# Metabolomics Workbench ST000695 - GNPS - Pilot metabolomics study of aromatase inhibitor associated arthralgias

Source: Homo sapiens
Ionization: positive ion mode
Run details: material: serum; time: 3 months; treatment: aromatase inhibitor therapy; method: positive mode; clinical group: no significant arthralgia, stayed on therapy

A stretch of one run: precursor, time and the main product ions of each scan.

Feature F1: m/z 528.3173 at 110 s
[528.3203,100];
[469.2854,27];
[387.2926,9];
[104.1075,7];
[511.3452,6];
[504.3403,6];
[339.2926,5];
[522.3513,5];
[498.7882,4];
[493.3867,4];
[511.4034,4];
[510.2896,4];
[511.3118,3];
[526.6323,2];
[415.2066,2];
[240.0988,2];
[478.3282,2];
[478.3420,2]

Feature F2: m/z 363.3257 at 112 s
[195.1233,100];
[303.2194,64];
[89.0610,28];
[327.2338,26];
[133.0926,21];
[177.1123,20];
[346.2233,18];
[267.0869,18];
[321.2168,14];
[286.2127,12];
[309.2212,11];
[59.0644,9];
[313.1572,9];
[303.2475,8];
[345.2523,7];
[328.1846,7];
[141.0724,6];
[187.0061,5]

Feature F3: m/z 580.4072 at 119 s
[522.3558,100];
[580.4088,15];
[184.0735,12];
[504.3446,6];
[104.1072,3]

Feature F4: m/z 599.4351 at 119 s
[319.1949,100];
[599.4385,61];
[337.2052,12];
[59.0633,2]

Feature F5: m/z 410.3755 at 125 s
[149.0229,100];
[410.3743,87];
[59.0619,45];
[279.1663,20];
[115.0761,20];
[393.2339,17];
[167.0329,17];
[375.2617,12];
[195.0356,11];
[393.2122,8];
[57.0404,7];
[197.0414,5];
[375.2433,5];
[251.1829,4];
[97.0667,4];
[101.0604,3];
[315.1770,2];
[71.0875,2]

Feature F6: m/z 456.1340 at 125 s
[456.1373,100];
[399.0759,83];
[415.1076,39];
[433.1172,27];
[299.0292,15];
[443.1093,13];
[369.0676,9];
[443.1299,9];
[417.0864,6];
[214.9589,3];
[403.3567,3];
[359.0473,2];
[224.9476,2];
[385.1083,2]

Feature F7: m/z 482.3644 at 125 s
[283.1764,100];
[465.3791,29];
[133.0863,20];
[89.0610,14];
[177.1126,11];
[239.1481,3];
[104.1069,3];
[195.1221,3]

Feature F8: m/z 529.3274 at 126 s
[529.3297,100];
[499.7845,12];
[329.2083,11];
[330.2042,9];
[335.2157,8];
[328.2016,8];
[104.1093,7];
[133.0891,6];
[89.0603,3];
[184.0788,3];
[327.2953,3];
[178.1210,3];
[335.1297,3];
[512.1972,3];
[473.1292,3];
[408.9441,2];
[134.0882,1];
[512.4256,1]

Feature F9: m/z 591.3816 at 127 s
[591.3853,100];
[59.0627,7];
[533.3528,6];
[339.2467,3];
[574.4487,3];
[533.3228,2];
[574.4623,2];
[60.0722,2];
[574.4099,1];
[556.4560,1];
[531.1172,1];
[436.1633,1];
[60.0624,1];
[195.0441,1];
[531.3392,1];
[493.3625,1];
[427.0142,1];
[310.2144,1]

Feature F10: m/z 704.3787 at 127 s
[510.3546,100];
[184.0736,8];
[492.3473,6];
[195.0336,3];
[532.3227,2];
[104.1061,2]

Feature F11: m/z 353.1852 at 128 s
[353.1885,100];
[336.2996,14];
[83.0505,9];
[293.0016,6];
[232.9831,5];
[147.1152,4];
[159.0192,3];
[147.0835,3];
[165.0340,2];
[146.8720,2];
[297.1297,2];
[250.9874,2];
[57.0740,2];
[211.0526,1];
[311.0050,1];
[215.0761,1];
[223.0492,1];
[274.9354,1]

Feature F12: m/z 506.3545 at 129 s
[377.0917,100];
[433.1543,85];
[489.2169,74];
[321.0291,37];
[147.0205,9];
[335.1774,8];
[506.3604,5];
[279.1143,4];
[223.0521,3];
[271.2050,3];
[241.0629,2]

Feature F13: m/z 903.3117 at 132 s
[903.3210,100];
[847.2594,85];
[415.2849,10];
[495.0752,8];
[372.3410,2];
[551.1544,2];
[535.2791,2]

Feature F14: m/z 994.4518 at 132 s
[489.2173,100];
[433.1543,48];
[994.4491,36];
[506.2433,34];
[377.0929,22];
[977.4249,13];
[865.3020,10];
[921.3614,5];
[321.0311,3];
[921.3356,3]

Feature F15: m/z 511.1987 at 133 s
[511.1986,100];
[455.1339,36];
[184.0724,16];
[493.3460,6];
[104.1084,3];
[185.0761,2];
[509.5666,2];
[125.0030,1];
[105.1076,1];
[328.2891,1]

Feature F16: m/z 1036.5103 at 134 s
[531.2743,100];
[548.3003,36];
[1036.5077,23];
[397.2006,6];
[119.0856,4];
[411.1778,3];
[263.1269,2]

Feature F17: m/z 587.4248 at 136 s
[587.4230,100];
[281.2498,34];
[570.4847,26];
[531.1279,18];
[264.2404,17];
[317.2708,16];
[552.4701,15];
[318.2711,14];
[488.2440,13];
[282.2506,11];
[195.0362,10];
[263.2425,9];
[570.5078,9];
[299.2669,9];
[280.2274,7];
[428.7571,7];
[254.2159,7];
[534.4555,6]

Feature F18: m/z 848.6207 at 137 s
[848.6321,100];
[551.4391,33];
[295.1948,16];
[807.6670,11];
[546.3554,8];
[531.2827,6];
[569.2329,6];
[668.3987,6];
[635.3740,5];
[807.7029,4];
[569.4672,3];
[133.0866,3];
[433.1526,3];
[119.0859,3];
[313.2047,3];
[532.1823,2];
[788.4102,2];
[570.2353,2]

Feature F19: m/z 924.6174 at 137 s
[394.3531,100];
[377.3255,60];
[195.1227,32];
[924.6290,8];
[531.2753,6];
[864.5916,5];
[411.0416,3];
[669.4041,2];
[548.3098,2];
[847.6055,2]

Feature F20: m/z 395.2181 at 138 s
[195.1229,100];
[378.3297,94];
[196.1265,61];
[313.1679,45];
[354.1923,20];
[89.0610,19];
[133.0863,19];
[395.2229,11];
[170.9934,9];
[378.2519,9];
[134.0908,7];
[377.3276,6];
[201.0421,6];
[177.1124,6];
[156.9759,6];
[178.1127,5];
[90.0634,5];
[372.2031,4]

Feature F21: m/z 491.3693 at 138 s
[491.3724,100];
[435.1730,12];
[239.1580,10];
[195.0385,9];
[379.0822,7];
[235.0764,7];
[431.2558,7];
[211.1335,5];
[473.3540,4];
[455.3646,4];
[275.1989,4];
[323.0363,3];
[435.1534,3];
[322.0348,3];
[321.0327,3];
[379.1017,3];
[267.1923,3];
[116.9642,2]

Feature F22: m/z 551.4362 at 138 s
[295.1953,100];
[551.4339,91];
[534.2836,87];
[119.0865,24];
[313.2057,23];
[120.0893,17];
[533.2809,8];
[414.1989,4];
[121.0914,4];
[294.9934,4];
[59.0630,4];
[238.1653,4];
[491.1685,3];
[491.2227,3];
[400.2073,3];
[310.1354,3];
[133.0668,3];
[298.1444,2]

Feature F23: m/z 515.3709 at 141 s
[515.3660,100];
[265.1790,25];
[247.1697,20];
[411.1730,15];
[273.1808,11];
[291.1878,10];
[498.4204,6];
[444.3937,6];
[59.0642,6];
[321.2381,5];
[429.1847,4];
[453.1866,3];
[291.2068,2];
[273.1981,2];
[217.0226,2];
[321.2591,1]

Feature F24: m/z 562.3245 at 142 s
[562.3234,100];
[503.2581,30];
[545.2989,6];
[405.1239,5];
[527.3833,4];
[502.3363,4];
[368.2533,4];
[162.9536,3];
[545.4232,3];
[461.2031,3];
[237.1671,3];
[502.2415,2];
[461.1682,2];
[461.1895,2];
[104.1025,1]

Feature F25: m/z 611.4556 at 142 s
[576.4685,100];
[295.1942,100];
[551.4338,86];
[594.4804,66];
[558.4541,35];
[313.2039,27];
[279.2329,25];
[280.2333,18];
[404.3555,16];
[355.2163,11];
[491.2149,8];
[374.3470,7];
[403.3568,7];
[392.3625,7];
[390.3492,7];
[540.4474,6];
[462.3659,5];
[464.3506,4]

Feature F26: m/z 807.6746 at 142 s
[551.4424,100];
[807.6843,51];
[491.1949,46];
[295.1893,41];
[617.4759,37];
[613.4498,37];
[747.4904,33];
[489.2273,30];
[569.4289,28];
[295.2000,23];
[313.2016,16];
[613.4313,15];
[524.3928,14];
[350.3500,6]

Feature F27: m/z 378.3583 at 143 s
[361.2701,100];
[256.9671,57];
[151.0980,56];
[279.1064,41];
[361.1909,31];
[324.2168,29];
[361.2191,23];
[196.1298,23];
[295.1867,21];
[257.9736,16];
[89.0600,11];
[157.0812,10];
[151.0914,7];
[195.1185,6]

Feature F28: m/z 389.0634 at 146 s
[195.0361,100];
[116.9685,28];
[371.0539,21];
[389.0665,7];
[152.9900,3];
[134.9787,3];
[329.0030,2]

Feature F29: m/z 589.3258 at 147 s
[589.3259,100];
[59.0624,14];
[531.2678,1];
[587.4410,1];
[119.0840,1];
[281.2519,1]

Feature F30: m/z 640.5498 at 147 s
[640.5516,100];
[543.3445,30];
[577.4822,20];
[580.2998,19];
[525.3742,12];
[279.2321,10];
[595.4869,7];
[559.4662,7];
[543.8398,5];
[623.2935,5];
[524.2657,3];
[104.1069,3];
[391.3588,3];
[405.3748,3];
[315.2526,3];
[506.3537,2];
[281.2451,2];
[297.2634,2]
